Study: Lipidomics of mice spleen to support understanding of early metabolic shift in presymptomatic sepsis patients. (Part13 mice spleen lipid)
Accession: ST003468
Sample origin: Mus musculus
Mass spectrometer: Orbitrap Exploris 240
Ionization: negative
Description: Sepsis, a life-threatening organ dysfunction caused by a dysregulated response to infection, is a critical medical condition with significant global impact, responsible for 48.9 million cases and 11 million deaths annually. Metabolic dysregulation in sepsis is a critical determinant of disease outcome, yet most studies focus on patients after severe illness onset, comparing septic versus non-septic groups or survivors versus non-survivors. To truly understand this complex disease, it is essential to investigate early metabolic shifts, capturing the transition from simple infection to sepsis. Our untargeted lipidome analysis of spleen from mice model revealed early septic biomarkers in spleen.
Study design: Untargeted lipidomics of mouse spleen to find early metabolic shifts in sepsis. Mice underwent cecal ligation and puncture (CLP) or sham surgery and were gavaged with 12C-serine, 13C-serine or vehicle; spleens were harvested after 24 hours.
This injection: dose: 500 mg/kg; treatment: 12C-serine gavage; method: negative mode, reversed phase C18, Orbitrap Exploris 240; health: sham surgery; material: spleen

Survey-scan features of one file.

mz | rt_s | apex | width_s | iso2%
219.845 | 32 | 1.2e6 | 10 | -
220.814 | 33 | 5.2e6 | 2 | -
218.817 | 33 | 5.0e6 | 2 | -
222.811 | 33 | 1.9e6 | 2 | -
205.840 | 33 | 1.6e6 | 3 | -
207.837 | 33 | 1.6e6 | 3 | -
201.802 | 33 | 1.2e6 | 2 | -
228.846 | 33 | 9.4e5 | 2 | -
298.943 | 35 | 2.2e7 | 3 | 4
206.973 | 37 | 4.4e6 | 10 | 2
223.028 | 39 | 3.7e6 | 4 | -
311.002 | 39 | 3.2e6 | 5 | 11
329.927 | 39 | 1.8e6 | 5 | 42
375.932 | 39 | 1.3e6 | 5 | 37
281.010 | 39 | 6.2e6 | 5 | -
357.008 | 39 | 4.2e6 | 5 | 11
299.934 | 39 | 1.6e6 | 5 | -
309.963 | 39 | 9.6e5 | 5 | 5
291.070 | 40 | 1.2e6 | 5 | -
385.021 | 43 | 4.1e6 | 4 | 15
403.945 | 43 | 2.9e6 | 4 | 47
413.974 | 43 | 1.7e6 | 4 | 16
300.963 | 43 | 1.3e6 | 5 | 81
297.047 | 44 | 4.7e6 | 3 | -
202.079 | 45 | 2.9e6 | 6 | -
297.107 | 45 | 1.6e6 | 3 | -
576.036 | 45 | 1.1e6 | 3 | 27
321.982 | 45 | 1.1e6 | 5 | -
433.964 | 45 | 1.0e6 | 5 | -
574.038 | 45 | 9.7e5 | 3 | -
223.028 | 46 | 1.4e7 | 5 | -
383.982 | 46 | 1.2e7 | 6 | 10
239.060 | 46 | 5.0e6 | 5 | -
225.008 | 46 | 3.4e6 | 3 | -
503.084 | 46 | 1.7e6 | 5 | 27
224.027 | 46 | 1.6e6 | 5 | -
225.025 | 46 | 1.4e6 | 5 | -
532.038 | 46 | 1.5e7 | 5 | 28
431.026 | 46 | 9.8e5 | 3 | -
355.028 | 47 | 3.2e7 | 5 | 9
373.953 | 47 | 1.5e7 | 5 | 43
363.924 | 48 | 4.3e6 | 5 | 75
578.043 | 49 | 4.2e6 | 3 | 33
568.015 | 49 | 1.3e6 | 3 | 70
549.090 | 49 | 1.3e6 | 3 | -
401.034 | 50 | 1.6e7 | 3 | 10
595.095 | 50 | 3.5e6 | 3 | 26
614.020 | 50 | 2.7e6 | 3 | 62
624.049 | 50 | 2.5e6 | 3 | 29
409.930 | 50 | 2.3e6 | 4 | 73
419.959 | 50 | 1.9e6 | 4 | 41
373.039 | 50 | 1.7e6 | 4 | 16
317.101 | 52 | 1.2e6 | 3 | -
652.062 | 52 | 1.1e6 | 3 | 32
311.169 | 52 | 9.8e5 | 5 | -
680.075 | 53 | 3.3e6 | 3 | 43
429.047 | 53 | 1.9e7 | 4 | 14
447.972 | 53 | 1.2e7 | 4 | 47
458.001 | 53 | 7.2e6 | 4 | 16
437.943 | 53 | 4.8e6 | 4 | 76
441.937 | 53 | 9.8e5 | 5 | 10
415.032 | 55 | 5.2e6 | 3 | 13
433.956 | 55 | 3.1e6 | 3 | 51
443.985 | 55 | 1.6e6 | 3 | -
423.927 | 55 | 1.4e6 | 3 | 77
209.013 | 55 | 1.4e6 | 4 | -
612.330 | 60 | 1.1e6 | 4 | 7
524.278 | 63 | 1.9e6 | 4 | -
588.330 | 63 | 5.1e6 | 4 | 7
505.045 | 63 | 4.3e6 | 3 | 21
513.940 | 63 | 1.3e6 | 3 | 101
523.969 | 63 | 1.2e6 | 2 | 71
389.076 | 64 | 2.4e6 | 3 | 18
435.082 | 64 | 1.1e6 | 4 | 15
503.066 | 65 | 2.0e7 | 4 | 21
521.991 | 65 | 1.2e7 | 4 | 54
532.019 | 65 | 9.3e6 | 4 | 20
564.330 | 65 | 4.4e6 | 3 | 6
511.962 | 65 | 3.8e6 | 5 | 82
828.112 | 65 | 2.5e6 | 3 | 61
489.014 | 65 | 2.1e6 | 4 | 22
202.079 | 65 | 1.8e6 | 4 | -
373.045 | 65 | 1.7e6 | 3 | 15
515.957 | 65 | 9.4e5 | 4 | -
500.278 | 65 | 3.3e6 | 4 | 4
552.273 | 65 | 1.4e6 | 3 | -
507.939 | 65 | 1.4e6 | 4 | 45
528.273 | 69 | 1.7e6 | 3 | 5
489.050 | 76 | 3.4e6 | 4 | 20
507.975 | 76 | 2.7e6 | 4 | 52
497.946 | 76 | 1.1e6 | 4 | 73
518.004 | 76 | 1.1e6 | 4 | -
533.059 | 80 | 1.5e6 | 4 | 26
417.135 | 80 | 1.3e6 | 4 | 8
511.962 | 80 | 1.1e6 | 7 | 81
540.330 | 81 | 6.3e6 | 4 | 6
503.066 | 81 | 4.9e6 | 6 | 22
521.991 | 81 | 3.8e6 | 6 | 53
532.019 | 81 | 2.3e6 | 5 | 21
297.047 | 81 | 1.4e6 | 7 | -
551.983 | 81 | 1.2e6 | 4 | 56
373.045 | 81 | 9.2e5 | 3 | 17
206.973 | 82 | 3.7e6 | 31 | -
573.390 | 85 | 2.9e6 | 5 | 6
452.278 | 85 | 1.2e6 | 3 | -
577.085 | 86 | 3.0e7 | 5 | 28
596.009 | 86 | 1.2e7 | 5 | 55
606.038 | 86 | 7.1e6 | 5 | 25
585.981 | 86 | 6.9e6 | 6 | 81
976.150 | 86 | 4.7e6 | 3 | 77
223.028 | 86 | 4.0e6 | 3 | -
239.060 | 86 | 3.9e6 | 3 | -
373.045 | 86 | 2.5e6 | 3 | 15
202.079 | 86 | 2.1e6 | 4 | -
1014.125 | 86 | 2.1e6 | 5 | 47
1013.127 | 86 | 2.0e6 | 4 | -
1012.126 | 86 | 1.8e6 | 5 | -
993.202 | 86 | 1.6e6 | 3 | 79
566.346 | 86 | 1.4e6 | 4 | -
645.992 | 86 | 1.0e6 | 5 | 55
589.977 | 86 | 1.9e6 | 6 | 15
678.978 | 90 | 9.8e5 | 3 | -
426.103 | 91 | 1.8e6 | 3 | 60
473.073 | 108 | 3.8e6 | 3 | 16
491.998 | 108 | 1.6e6 | 3 | 51
502.027 | 108 | 1.0e6 | 3 | 18
481.969 | 108 | 9.8e5 | 5 | 70
568.362 | 115 | 3.2e6 | 5 | 6
663.994 | 120 | 2.6e6 | 7 | 25
202.079 | 120 | 2.3e6 | 5 | -
697.973 | 120 | 1.2e6 | 4 | 50
651.104 | 121 | 2.6e7 | 6 | 37
239.060 | 121 | 1.2e7 | 5 | -
659.999 | 121 | 7.5e6 | 7 | 92
223.028 | 121 | 7.4e6 | 5 | -
313.078 | 121 | 5.2e6 | 5 | 18
1125.188 | 121 | 4.8e6 | 4 | 56
1124.187 | 121 | 3.9e6 | 5 | -
1162.163 | 121 | 3.2e6 | 4 | 52
1160.164 | 121 | 2.5e6 | 4 | -
581.140 | 121 | 2.2e6 | 5 | 32
1141.239 | 121 | 1.9e6 | 4 | 102
240.058 | 121 | 1.5e6 | 5 | -
571.111 | 121 | 1.5e6 | 5 | 71
241.056 | 121 | 1.1e6 | 5 | -
224.027 | 121 | 9.2e5 | 5 | -
670.028 | 122 | 9.3e6 | 7 | 66
480.309 | 122 | 2.6e6 | 5 | 5
720.011 | 122 | 9.2e5 | 7 | 72
680.057 | 122 | 4.7e6 | 7 | 38
490.111 | 128 | 2.5e6 | 3 | 92
454.134 | 129 | 4.9e6 | 3 | 63
464.163 | 129 | 1.0e6 | 8 | -
445.238 | 130 | 4.0e6 | 6 | 4
667.533 | 131 | 2.1e7 | 4 | 9
666.536 | 131 | 4.7e6 | 4 | -
325.184 | 131 | 1.5e6 | 5 | 5
311.169 | 131 | 1.3e6 | 5 | 5
567.088 | 134 | 1.2e7 | 3 | 34
454.134 | 134 | 5.5e6 | 4 | 59
521.082 | 134 | 3.5e6 | 3 | 33
490.111 | 134 | 2.9e6 | 4 | 89
299.026 | 134 | 9.8e5 | 3 | -
494.105 | 134 | 9.8e5 | 4 | 13
671.099 | 136 | 1.7e6 | 4 | 46
577.085 | 141 | 2.1e7 | 4 | 29
585.980 | 141 | 1.2e7 | 3 | 86
596.009 | 141 | 1.1e7 | 5 | 59
589.975 | 141 | 3.4e6 | 3 | 15
976.150 | 141 | 2.1e6 | 3 | 66
497.092 | 142 | 8.2e6 | 5 | 60
202.079 | 142 | 3.5e6 | 6 | -
606.038 | 142 | 3.0e6 | 5 | 33
575.109 | 142 | 3.0e6 | 6 | -
203.087 | 142 | 1.0e6 | 5 | -
501.087 | 142 | 9.9e5 | 5 | -
524.111 | 142 | 9.4e5 | 5 | 31
461.116 | 143 | 7.0e7 | 5 | 26
507.121 | 143 | 3.5e7 | 6 | 28
465.111 | 143 | 1.7e6 | 5 | -
923.238 | 143 | 1.6e6 | 5 | 88
811.319 | 143 | 1.2e6 | 3 | 30
440.074 | 144 | 1.3e6 | 4 | 81
671.099 | 145 | 1.8e6 | 3 | 54
389.076 | 145 | 9.6e5 | 6 | 25
717.105 | 145 | 1.0e6 | 3 | 44
623.090 | 146 | 2.2e6 | 4 | 29
642.015 | 146 | 9.9e5 | 4 | 61
206.973 | 167 | 4.0e6 | 31 | -
249.978 | 167 | 1.5e6 | 3 | -
235.926 | 167 | 1.2e6 | 3 | -
769.995 | 175 | 9.5e5 | 7 | -
202.079 | 175 | 3.7e6 | 5 | -
1309.203 | 175 | 2.5e6 | 5 | 98
313.078 | 176 | 2.8e7 | 4 | 13
725.122 | 176 | 2.2e7 | 6 | 43
655.159 | 176 | 1.4e7 | 4 | 40
744.047 | 176 | 7.4e6 | 8 | -
734.018 | 176 | 6.6e6 | 8 | 107
239.060 | 176 | 4.9e6 | 5 | -
754.075 | 176 | 3.8e6 | 7 | 49
1272.225 | 176 | 3.6e6 | 5 | 105
645.130 | 176 | 3.6e6 | 5 | 75
747.045 | 176 | 2.7e6 | 8 | 23
223.028 | 176 | 2.7e6 | 4 | -
297.047 | 176 | 2.6e6 | 5 | 12
1308.202 | 176 | 1.9e6 | 6 | -
1289.276 | 176 | 1.4e6 | 5 | -
203.087 | 176 | 1.1e6 | 5 | -
681.156 | 176 | 9.8e5 | 5 | -
387.097 | 177 | 2.2e6 | 5 | 16
1290.278 | 177 | 1.9e6 | 5 | 74
771.992 | 177 | 1.2e6 | 7 | 63
746.045 | 178 | 5.3e6 | 8 | -
745.047 | 178 | 4.1e6 | 8 | -
738.013 | 178 | 2.9e6 | 8 | 24
518.143 | 181 | 9.7e5 | 4 | 91
473.270 | 181 | 9.2e5 | 5 | -
482.166 | 182 | 4.0e6 | 4 | 62
595.101 | 182 | 1.8e6 | 4 | 38
492.194 | 182 | 1.6e6 | 4 | 32
416.074 | 184 | 1.2e6 | 5 | 88
482.166 | 187 | 4.0e6 | 3 | 65
518.142 | 187 | 2.5e6 | 3 | 97
723.595 | 190 | 2.7e7 | 3 | 11
722.598 | 190 | 6.1e6 | 4 | -
393.277 | 190 | 3.0e6 | 3 | 31
325.184 | 190 | 2.6e6 | 4 | 5
311.169 | 190 | 2.6e6 | 4 | 5
473.270 | 190 | 2.5e6 | 7 | 5
421.226 | 190 | 1.5e6 | 4 | -
339.200 | 190 | 1.4e6 | 4 | 4
304.914 | 190 | 1.4e6 | 26 | 3
808.572 | 190 | 1.2e6 | 4 | 12
297.153 | 190 | 1.0e6 | 4 | -
502.223 | 190 | 9.5e5 | 5 | 6
581.140 | 191 | 1.9e6 | 8 | -
671.099 | 191 | 1.6e6 | 4 | 49
641.107 | 192 | 2.1e6 | 4 | 43
482.166 | 193 | 4.1e6 | 3 | 58
518.142 | 193 | 2.6e6 | 3 | 102
206.973 | 193 | 2.2e6 | 46 | -
521.082 | 195 | 6.3e6 | 4 | 33
725.125 | 195 | 2.5e6 | 5 | 42
611.133 | 195 | 2.2e6 | 4 | 42
647.109 | 195 | 1.9e6 | 4 | 50
710.050 | 195 | 1.0e6 | 3 | 39
582.141 | 195 | 9.9e5 | 9 | -
681.096 | 195 | 9.6e5 | 3 | 39
202.079 | 196 | 1.5e6 | 5 | -
700.020 | 196 | 1.4e6 | 3 | 72
445.084 | 196 | 2.7e7 | 4 | 24
670.028 | 196 | 1.2e7 | 4 | 68
651.103 | 196 | 1.1e7 | 4 | 36
680.057 | 196 | 4.9e6 | 4 | 40
659.999 | 196 | 4.9e6 | 3 | 94
571.111 | 196 | 3.0e6 | 4 | 59
535.134 | 196 | 2.5e6 | 4 | 33
663.995 | 196 | 1.8e6 | 3 | 25
521.082 | 208 | 1.1e7 | 4 | 30
746.026 | 208 | 6.6e6 | 4 | 75
727.098 | 208 | 6.4e6 | 4 | 47
725.125 | 208 | 4.7e6 | 4 | -
735.997 | 208 | 4.6e6 | 4 | 107
611.132 | 208 | 3.4e6 | 3 | 39
756.054 | 208 | 2.6e6 | 4 | 41
739.992 | 208 | 2.2e6 | 4 | 20
647.109 | 208 | 1.8e6 | 4 | 65
202.079 | 208 | 1.5e6 | 3 | -
674.128 | 208 | 1.3e6 | 4 | 41
808.037 | 224 | 6.0e6 | 8 | 109
820.063 | 224 | 4.9e6 | 8 | -
819.066 | 224 | 4.0e6 | 7 | -
829.095 | 224 | 2.0e6 | 6 | -
846.011 | 224 | 1.2e6 | 8 | -
799.141 | 225 | 1.5e7 | 6 | 52
202.079 | 225 | 4.6e6 | 3 | -
865.501 | 225 | 1.1e6 | 4 | 14
729.177 | 225 | 5.0e7 | 4 | 53
313.078 | 225 | 2.6e7 | 4 | 14
239.060 | 225 | 1.8e7 | 4 | -
387.097 | 225 | 1.3e7 | 4 | 17
223.028 | 225 | 7.0e6 | 4 | -
719.149 | 225 | 6.5e6 | 4 | 91
755.174 | 225 | 2.1e6 | 4 | 46
297.047 | 225 | 2.1e6 | 4 | 13
1420.264 | 225 | 2.1e6 | 5 | -
240.059 | 225 | 2.1e6 | 4 | -
241.056 | 225 | 2.0e6 | 3 | -
203.087 | 225 | 1.7e6 | 3 | -
1456.240 | 225 | 1.7e6 | 5 | -
1437.315 | 225 | 9.8e5 | 5 | -
519.103 | 226 | 4.0e6 | 5 | 33
818.065 | 227 | 6.5e6 | 8 | -
828.094 | 227 | 3.2e6 | 6 | -
830.094 | 227 | 1.8e6 | 6 | -
822.062 | 227 | 1.6e6 | 8 | 25
844.013 | 227 | 9.6e5 | 8 | -
811.035 | 227 | 3.7e6 | 8 | 41
744.047 | 229 | 1.3e6 | 4 | 70
725.121 | 229 | 1.1e6 | 5 | 41
595.101 | 235 | 1.0e6 | 5 | 46
206.973 | 236 | 2.1e6 | 56 | -
595.101 | 243 | 8.3e6 | 4 | 40
444.106 | 243 | 1.7e6 | 5 | 90
817.502 | 244 | 1.6e6 | 5 | 17
818.066 | 248 | 1.1e6 | 5 | 85
739.156 | 250 | 2.1e6 | 4 | 38
758.080 | 250 | 1.1e6 | 4 | 76
748.052 | 250 | 1.5e6 | 5 | 97
793.502 | 258 | 1.5e6 | 5 | 14
914.009 | 263 | 1.1e6 | 7 | -
916.007 | 264 | 1.4e6 | 7 | 56
743.139 | 265 | 4.9e6 | 7 | 59
769.502 | 266 | 2.2e6 | 5 | 12
671.099 | 266 | 1.7e6 | 9 | 48
202.079 | 266 | 1.0e6 | 7 | -
755.096 | 268 | 6.4e6 | 5 | 43
763.992 | 268 | 5.1e6 | 5 | 105
774.021 | 268 | 3.5e6 | 5 | 76
755.961 | 268 | 1.5e6 | 5 | 56
727.101 | 268 | 1.1e6 | 5 | 58
753.964 | 268 | 1.1e6 | 5 | -
784.050 | 268 | 9.6e5 | 5 | 46
564.344 | 271 | 1.0e6 | 5 | 9
895.082 | 284 | 2.6e6 | 9 | -
893.085 | 285 | 3.8e6 | 8 | -
803.196 | 286 | 5.7e7 | 5 | 60
223.028 | 286 | 1.6e7 | 5 | -
313.078 | 286 | 8.0e6 | 5 | 13
387.097 | 286 | 5.2e6 | 5 | 24
202.079 | 286 | 4.1e6 | 5 | -
224.027 | 286 | 2.1e6 | 5 | -
820.186 | 286 | 1.6e6 | 6 | 62
203.087 | 286 | 1.4e6 | 4 | -
239.060 | 287 | 4.2e7 | 5 | -
873.159 | 287 | 1.2e7 | 8 | 67
793.168 | 287 | 6.6e6 | 5 | 87
240.059 | 287 | 6.0e6 | 5 | 5
241.056 | 287 | 4.1e6 | 5 | -
902.113 | 287 | 2.5e6 | 8 | 61
829.193 | 287 | 1.9e6 | 5 | 48
225.025 | 287 | 1.7e6 | 5 | -
882.055 | 289 | 5.4e6 | 10 | -
892.084 | 289 | 5.0e6 | 9 | -
894.082 | 289 | 4.6e6 | 9 | -
896.081 | 289 | 1.7e6 | 8 | -
884.053 | 289 | 6.5e6 | 10 | 49
920.029 | 289 | 1.0e6 | 10 | -
819.517 | 292 | 1.5e6 | 6 | 14
789.144 | 296 | 6.3e6 | 5 | 59
671.099 | 296 | 4.5e6 | 5 | 44
743.139 | 296 | 3.9e6 | 5 | 58
916.006 | 296 | 3.0e6 | 5 | 51
905.113 | 296 | 2.2e6 | 5 | 60
924.037 | 296 | 1.5e6 | 5 | 82
905.978 | 296 | 9.3e5 | 5 | 67
914.009 | 297 | 2.5e6 | 5 | -
821.533 | 309 | 9.8e5 | 6 | 18
695.130 | 310 | 4.3e6 | 6 | 38
795.517 | 310 | 1.4e6 | 5 | 14
724.083 | 310 | 1.3e6 | 5 | 37
714.054 | 311 | 3.5e6 | 6 | 68
704.026 | 311 | 2.7e6 | 6 | 98
708.021 | 311 | 1.1e6 | 6 | 21
409.311 | 311 | 1.7e6 | 5 | 5
868.003 | 318 | 3.1e6 | 5 | -
870.001 | 318 | 3.4e6 | 5 | 48
202.079 | 318 | 2.0e6 | 5 | -
743.139 | 319 | 2.7e7 | 5 | 55
878.032 | 319 | 5.7e6 | 5 | 85
857.131 | 319 | 4.7e6 | 6 | -
779.115 | 319 | 3.8e6 | 6 | 91
806.134 | 319 | 3.7e6 | 6 | 55
859.108 | 319 | 3.7e6 | 5 | 68
888.061 | 319 | 1.6e6 | 5 | 58
771.517 | 321 | 3.1e6 | 6 | 14
832.099 | 326 | 1.4e6 | 6 | 81
893.155 | 326 | 9.7e5 | 6 | -
813.174 | 326 | 2.5e6 | 6 | 48
822.070 | 326 | 2.5e6 | 6 | 102
814.039 | 326 | 1.0e6 | 5 | 57
857.518 | 333 | 2.8e6 | 5 | 15
743.139 | 334 | 4.4e6 | 5 | 55
859.105 | 334 | 2.2e6 | 6 | 59
857.131 | 334 | 1.1e6 | 5 | -
888.061 | 334 | 1.0e6 | 6 | 66
878.032 | 334 | 2.8e6 | 6 | 91
870.001 | 334 | 1.4e6 | 5 | 48
868.003 | 334 | 1.1e6 | 5 | -
883.533 | 342 | 2.0e6 | 8 | 16
206.973 | 345 | 2.2e6 | 78 | -
824.544 | 345 | 1.3e6 | 7 | 15
782.497 | 345 | 1.1e6 | 7 | 14
893.155 | 351 | 1.7e6 | 7 | 77
1030.047 | 351 | 1.2e6 | 6 | 41
1028.049 | 351 | 9.8e5 | 7 | -
769.148 | 353 | 9.2e5 | 6 | 46
878.032 | 359 | 3.0e6 | 6 | 87
870.001 | 359 | 2.9e6 | 5 | 47
